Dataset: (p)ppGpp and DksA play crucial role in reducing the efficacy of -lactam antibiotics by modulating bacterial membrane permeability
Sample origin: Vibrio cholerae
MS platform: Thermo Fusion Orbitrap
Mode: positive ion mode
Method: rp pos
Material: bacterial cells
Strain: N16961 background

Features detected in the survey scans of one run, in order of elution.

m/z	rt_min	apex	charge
142.1672	1.90	4.6e3	-
394.3471	1.90	4.6e3	-
125.9611	1.90	4.5e3	-
241.2526	1.90	4.3e3	-
120.9809	1.93	2.7e4	-
266.0425	1.93	2.6e4	-
208.0638	1.93	9.6e3	-
149.1325	1.93	8.5e3	-
160.0969	1.93	6.6e3	-
189.1122	1.93	6.1e3	-
177.0071	1.93	5.9e3	-
332.1454	1.93	5.9e3	-
316.1333	1.93	5.6e3	-
207.2108	1.93	5.4e3	-
143.9968	1.93	5.4e3	-
229.1799	1.93	5.4e3	-
297.2789	1.93	5.3e3	-
218.1832	1.93	3.4e3	-
270.0138	1.96	1.7e4	-
391.1088	1.96	1.6e4	-
82.0734	1.96	1.5e4	-
159.1380	1.96	1.3e4	-
163.1118	1.96	1.0e4	-
139.1482	1.96	9.9e3	-
166.9863	1.96	7.8e3	-
129.0546	1.96	7.6e3	-
333.1770	1.96	6.8e3	-
227.1642	1.96	6.4e3	-
300.0613	1.96	6.4e3	-
286.2823	1.96	6.1e3	-
115.0503	1.96	4.9e3	-
442.3011	1.96	4.2e3	-
229.1436	1.96	3.7e3	-
217.2162	1.99	4.7e4	-
332.0755	1.99	4.4e4	-
390.1108	1.99	1.8e4	-
86.9929	1.99	1.4e4	-
233.1132	1.99	1.0e4	-
119.0704	1.99	7.1e3	-
455.4072	1.99	7.0e3	-
211.1329	1.99	6.4e3	-
100.1122	1.99	4.9e3	-
239.1489	1.99	4.9e3	-
116.0166	1.99	4.8e3	-
236.2091	1.99	4.7e3	-
302.1722	1.99	3.9e3	-
75.0806	2.02	1.8e4	-
152.9975	2.02	1.6e4	-
158.1540	2.02	1.4e4	-
149.0449	2.02	1.0e4	-
184.9693	2.02	8.3e3	-
468.1021	2.02	5.9e3	-
141.0139	2.02	5.1e3	-
267.1956	2.02	4.5e3	-
115.1119	2.05	2.9e4	-
259.1037	2.05	2.4e4	-
271.2632	2.05	2.1e4	-
170.0812	2.05	1.6e4	-
237.2213	2.05	1.4e4	-
278.1833	2.05	7.3e3	-
212.0530	2.05	7.1e3	-
179.1067	2.05	6.6e3	-
105.9349	2.05	5.6e3	-
140.0319	2.05	5.6e3	-
215.2006	2.05	5.5e3	-
90.0632	2.05	4.5e3	-
112.0839	2.05	4.2e3	-
164.1363	2.05	3.7e3	-
95.0857	2.08	4.5e4	-
285.2788	2.08	2.6e4	-
133.1013	2.08	1.5e4	-
375.0952	2.08	1.5e4	-
183.1014	2.08	1.1e4	-
225.2213	2.08	1.1e4	-
107.0493	2.08	8.7e3	-
187.1693	2.08	5.9e3	-
100.0758	2.08	5.9e3	-
248.9674	2.08	5.9e3	-
430.0888	2.08	5.5e3	-
272.2302	2.08	5.1e3	-
251.2007	2.08	4.1e3	-
462.1467	2.11	5.2e4	-
284.2665	2.11	1.1e4	-
131.1067	2.11	6.3e3	-
361.2084	2.11	5.4e3	-
299.1264	2.11	5.2e3	-
195.1002	2.11	3.7e3	-
101.0235	2.14	3.3e4	-
169.1587	2.14	1.6e4	-
249.9771	2.14	1.3e4	-
171.1016	2.14	1.0e4	-
129.0546	2.14	9.7e3	-
190.0710	2.14	9.6e3	-
256.9905	2.14	7.8e3	-
217.1071	2.14	6.9e3	-
223.1604	2.14	6.7e3	-
208.9299	2.14	6.5e3	-
235.9615	2.14	6.4e3	-
237.1848	2.14	6.4e3	-
242.2196	2.14	5.2e3	-
88.0394	2.14	4.4e3	-
202.9863	2.17	3.1e4	-
275.0075	2.17	2.9e4	-
141.0159	2.17	2.3e4	-
218.9587	2.17	2.1e4	-
119.0856	2.17	1.7e4	-
174.9914	2.17	1.3e4	-
115.0390	2.17	1.3e4	-
286.0898	2.17	1.1e4	-
187.0087	2.17	1.0e4	-
207.0080	2.17	9.3e3	-
220.9970	2.17	9.0e3	-
183.1014	2.17	8.7e3	-
149.0961	2.17	8.7e3	-
175.1329	2.17	6.8e3	-
193.1221	2.17	6.7e3	-
139.0391	2.17	4.6e3	-
202.1802	2.20	4.0e4	1
90.9478	2.20	1.5e4	-
122.0682	2.20	9.7e3	-
264.1079	2.20	5.9e3	-
217.1183	2.23	2.6e4	-
246.0973	2.23	8.8e3	-
373.0807	2.23	6.5e3	-
165.1638	2.23	5.8e3	-
139.1393	2.23	5.2e3	-
169.1223	2.26	1.6e4	-
331.2843	2.26	1.4e4	-
77.0599	2.26	1.3e4	-
253.2164	2.26	1.1e4	-
159.0652	2.26	6.6e3	-
431.0682	2.26	6.4e3	-
228.0302	2.26	6.1e3	-
239.1490	2.26	5.6e3	-
254.1500	2.26	5.4e3	-
179.1794	2.26	4.4e3	-
165.0910	2.29	3.8e4	-
151.0754	2.29	1.4e4	-
205.1183	2.29	1.3e4	-
229.2163	2.29	1.2e4	-
281.2476	2.29	8.4e3	-
203.1067	2.29	5.8e3	-
152.0165	2.29	5.7e3	-
129.0659	2.29	5.5e3	-
131.0017	2.29	4.9e3	-
191.9719	2.32	1.6e4	-
141.0910	2.32	1.6e4	-
79.0544	2.32	9.7e3	-
201.1849	2.32	6.4e3	-
218.1832	2.32	4.8e3	-
265.2163	2.32	4.3e3	-
142.1308	2.32	4.0e3	-
125.0026	2.35	1.1e4	-
348.0705	2.35	7.3e3	-
288.1555	2.35	6.2e3	-
241.1799	2.35	5.8e3	-
300.1192	2.35	4.8e3	-
343.9938	2.38	4.5e4	-
283.0328	2.38	2.8e4	-
278.5726	2.38	1.7e4	-
361.0461	2.38	8.3e3	-
159.1128	2.38	8.0e3	-
136.0758	2.38	4.3e3	-
313.0517	2.41	2.8e4	-
383.0336	2.41	9.3e3	-
557.1214	2.41	7.7e3	-
508.1202	2.41	7.1e3	-
347.0400	2.41	6.9e3	-
223.1693	2.41	6.8e3	-
255.1956	2.41	5.5e3	-
327.0145	2.41	4.8e3	-
246.0740	2.41	4.3e3	-
200.9724	2.41	4.2e3	-
345.0018	2.44	4.0e4	-
513.1046	2.44	2.6e4	-
542.0580	2.44	2.4e4	1
315.0404	2.44	2.1e4	-
579.0426	2.44	2.0e4	-
334.9729	2.44	1.9e4	-
573.0989	2.44	1.8e4	-
533.1105	2.44	1.5e4	-
578.0347	2.44	1.5e4	-
277.2649	2.44	9.0e3	-
133.0496	2.44	7.8e3	-
272.2302	2.44	4.3e3	-
197.1163	2.44	3.9e3	-
135.0805	2.47	2.3e4	-
193.1218	2.47	7.3e3	-
232.1292	2.47	6.8e3	-
581.0398	2.47	6.4e3	-
83.0493	2.47	6.4e3	-
215.2006	2.47	6.2e3	-
375.0348	2.47	5.6e3	-
430.0884	2.47	5.0e3	-
93.0547	2.47	4.6e3	-
145.1224	2.49	2.8e4	-
224.0670	2.49	1.7e4	-
325.0174	2.49	1.6e4	-
189.1234	2.49	1.3e4	-
151.1482	2.49	9.6e3	-
